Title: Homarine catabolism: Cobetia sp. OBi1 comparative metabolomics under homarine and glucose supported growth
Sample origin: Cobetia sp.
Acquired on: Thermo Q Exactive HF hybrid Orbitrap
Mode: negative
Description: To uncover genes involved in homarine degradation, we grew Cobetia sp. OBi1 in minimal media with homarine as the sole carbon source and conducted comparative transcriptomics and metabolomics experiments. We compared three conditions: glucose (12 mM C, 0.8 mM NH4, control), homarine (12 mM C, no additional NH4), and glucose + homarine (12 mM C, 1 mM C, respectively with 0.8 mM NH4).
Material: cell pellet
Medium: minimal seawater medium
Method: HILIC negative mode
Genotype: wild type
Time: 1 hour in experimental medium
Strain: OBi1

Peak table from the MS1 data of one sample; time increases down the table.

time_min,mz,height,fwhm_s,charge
11.65,485.184,6.4e4,10,-
11.65,195.906,5.7e4,29,-
11.65,227.086,5.0e4,29,-
11.65,227.067,5.0e4,13,-
11.65,210.078,4.7e4,23,-
11.65,594.417,3.7e4,7,-
11.65,164.082,3.4e4,13,-
11.65,266.005,3.4e4,13,-
11.65,126.030,3.0e4,14,-
11.67,114.019,2.9e5,17,-
11.67,95.984,4.0e4,11,-
11.68,95.024,1.7e5,35,-
11.68,101.060,1.7e5,237,-
11.68,69.008,8.2e4,6,-
11.68,98.035,5.2e4,25,-
11.68,158.046,5.2e4,7,-
11.68,154.087,3.4e4,22,-
11.68,171.139,3.4e4,9,-
11.68,323.048,3.2e4,9,-
11.70,287.050,2.7e5,9,-
11.70,245.078,1.8e5,10,-
11.70,76.987,1.4e5,5,-
11.70,383.973,1.3e5,13,-
11.70,76.003,1.1e5,5,-
11.70,89.043,7.9e4,13,-
11.70,205.960,5.8e4,6,-
11.70,201.078,3.7e4,27,-
11.70,135.067,3.5e4,12,-
11.72,61.998,9.4e4,6,-
11.72,93.019,5.1e4,9,-
11.72,117.091,4.5e4,70,-
11.72,227.058,3.2e4,29,-
11.72,155.045,3.2e4,8,-
11.72,221.154,3.0e4,10,-
11.73,63.961,3.8e4,15,-
11.73,93.000,3.1e4,10,-
11.75,61.017,6.0e4,17,-
11.75,120.019,3.2e4,16,-
11.77,214.081,2.1e5,18,-
11.77,212.019,6.7e4,18,-
11.77,194.004,5.4e4,14,-
11.78,239.017,2.7e5,14,-
11.78,269.090,5.9e4,12,-
11.78,327.978,3.5e4,7,-
11.80,300.049,2.6e5,10,1
11.80,65.997,8.9e4,30,-
11.80,341.109,6.5e4,28,-
11.80,203.067,6.3e4,22,-
11.80,196.070,6.1e4,14,-
11.80,143.034,4.4e4,67,-
11.80,95.984,4.3e4,11,-
11.80,227.083,3.8e4,6,-
11.80,94.004,3.4e4,13,-
11.80,132.085,3.2e4,7,-
11.81,260.999,4.5e4,4,-
11.81,177.040,4.0e4,26,-
11.83,211.001,1.2e5,18,-
11.83,233.924,5.5e4,17,-
11.83,91.058,3.7e4,21,-
11.83,288.909,3.0e4,7,-
11.87,286.912,6.6e4,12,-
11.87,212.130,6.1e4,8,-
11.87,271.023,5.2e4,12,-
11.88,208.934,2.8e5,14,-
11.88,235.953,1.6e5,61,-
11.88,141.066,1.3e5,4,-
11.88,292.892,1.0e5,18,-
11.88,122.024,6.0e4,106,-
11.88,247.094,5.1e4,7,-
11.88,94.963,3.7e4,7,-
11.88,397.988,3.3e4,9,-
11.90,310.902,1.6e5,18,-
11.90,156.943,8.5e4,17,-
11.90,313.931,7.2e4,12,-
11.90,311.902,4.3e4,13,-
11.90,531.242,3.9e4,11,-
11.90,229.083,3.1e4,8,-
11.92,155.946,1.1e5,21,-
11.92,172.062,8.2e4,6,-
11.92,154.061,7.5e4,18,-
11.92,185.083,4.6e4,12,-
11.92,161.082,4.4e4,7,-
11.92,203.093,3.9e4,10,-
11.92,239.140,3.2e4,8,-
11.92,172.010,2.9e4,7,-
11.93,174.954,2.6e5,23,-
11.93,429.125,9.6e4,9,-
11.93,134.972,4.9e4,43,-
11.93,234.922,4.1e4,19,-
11.93,171.139,3.6e4,10,-
11.95,326.961,5.0e4,13,-
11.95,235.121,4.2e4,72,-
11.97,258.921,3.2e4,11,-
11.98,163.062,2.6e5,10,-
11.98,121.051,2.5e5,9,-
11.98,133.051,2.4e5,4,-
11.98,122.035,2.2e5,4,-
11.98,90.009,1.9e5,4,-
11.98,162.067,1.3e5,4,-
11.98,198.078,1.2e5,4,-
